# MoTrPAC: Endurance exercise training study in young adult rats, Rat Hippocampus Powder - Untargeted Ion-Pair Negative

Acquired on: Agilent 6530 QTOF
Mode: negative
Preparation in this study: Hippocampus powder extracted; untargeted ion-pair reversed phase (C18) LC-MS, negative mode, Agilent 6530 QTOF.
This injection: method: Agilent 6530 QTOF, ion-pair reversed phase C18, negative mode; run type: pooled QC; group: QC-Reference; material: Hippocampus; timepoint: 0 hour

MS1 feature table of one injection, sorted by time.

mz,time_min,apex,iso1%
793.024,12.84,9.1e2,-
887.052,12.84,9.0e2,-
733.031,12.84,9.0e2,-
589.987,12.84,8.7e2,-
403.256,12.84,8.4e2,-
687.032,12.86,2.0e3,-
685.035,12.86,1.4e3,-
571.033,12.86,1.3e3,-
601.032,12.86,1.3e3,-
474.235,12.86,1.3e3,-
705.037,12.86,1.3e3,-
703.026,12.86,1.1e3,-
799.031,12.86,1.1e3,-
391.003,12.86,1.1e3,-
547.024,12.86,9.6e2,-
585.036,12.86,9.2e2,-
379.256,12.86,8.7e2,-
513.031,12.86,8.6e2,-
745.039,12.87,1.5e3,-
667.041,12.87,1.3e3,-
533.034,12.87,1.3e3,-
555.026,12.87,1.1e3,-
815.039,12.87,1.1e3,-
777.061,12.87,9.3e2,-
425.339,12.89,2.1e3,-
731.038,12.89,1.4e3,-
499.314,12.89,1.3e3,-
775.049,12.89,1.1e3,-
579.039,12.89,1.1e3,-
656.053,12.89,8.9e2,-
807.045,12.89,8.3e2,-
633.041,12.91,1.8e3,-
400.245,12.91,1.6e3,-
567.036,12.91,1.5e3,-
647.024,12.91,1.3e3,-
543.043,12.91,1.0e3,-
895.043,12.91,1.0e3,-
710.032,12.91,9.6e2,-
721.041,12.92,2.0e3,-
659.032,12.92,1.7e3,-
577.034,12.92,1.3e3,-
591.042,12.92,1.2e3,-
565.041,12.92,1.2e3,-
529.031,12.92,1.2e3,-
455.013,12.92,8.9e2,-
625.044,12.94,1.4e3,-
825.056,12.94,1.2e3,-
631.016,12.94,1.2e3,-
821.026,12.94,1.1e3,-
514.034,12.94,9.1e2,-
553.013,12.96,9.5e2,-
624.028,12.96,9.4e2,-
551.033,12.97,2.2e3,-
761.030,12.97,1.7e3,-
609.033,12.97,1.5e3,-
649.027,12.97,1.2e3,-
809.030,12.97,1.1e3,-
859.055,12.97,1.0e3,-
515.042,12.97,9.3e2,-
749.046,12.99,1.8e3,-
857.044,12.99,1.2e3,-
869.054,12.99,1.2e3,-
558.328,13.00,3.1e3,38
428.276,13.00,2.4e3,-
673.042,13.00,1.6e3,-
637.032,13.00,1.6e3,-
707.039,13.00,1.5e3,-
779.045,13.00,1.5e3,-
773.034,13.00,1.4e3,-
601.022,13.00,1.4e3,-
613.036,13.00,1.2e3,-
889.041,13.00,9.0e2,-
555.354,13.02,1.9e3,-
655.045,13.02,1.5e3,-
785.041,13.02,1.5e3,-
611.029,13.02,1.3e3,-
938.140,13.02,1.2e3,-
513.999,13.02,1.2e3,-
519.023,13.02,1.1e3,-
632.034,13.02,1.0e3,-
730.028,13.02,9.7e2,-
965.041,13.02,9.7e2,-
666.032,13.02,9.5e2,-
487.015,13.02,8.6e2,-
595.042,13.05,1.4e3,-
871.045,13.05,1.3e3,-
561.025,13.05,1.2e3,-
905.047,13.05,1.2e3,-
646.035,13.05,9.4e2,-
855.048,13.07,1.3e3,-
529.024,13.07,1.1e3,-
899.032,13.07,9.5e2,-
401.339,13.09,2.0e3,28
671.034,13.09,1.8e3,-
791.036,13.09,1.7e3,-
143.992,13.09,1.4e3,-
559.034,13.09,1.4e3,-
867.039,13.09,1.4e3,-
575.040,13.09,1.3e3,-
521.029,13.09,1.2e3,-
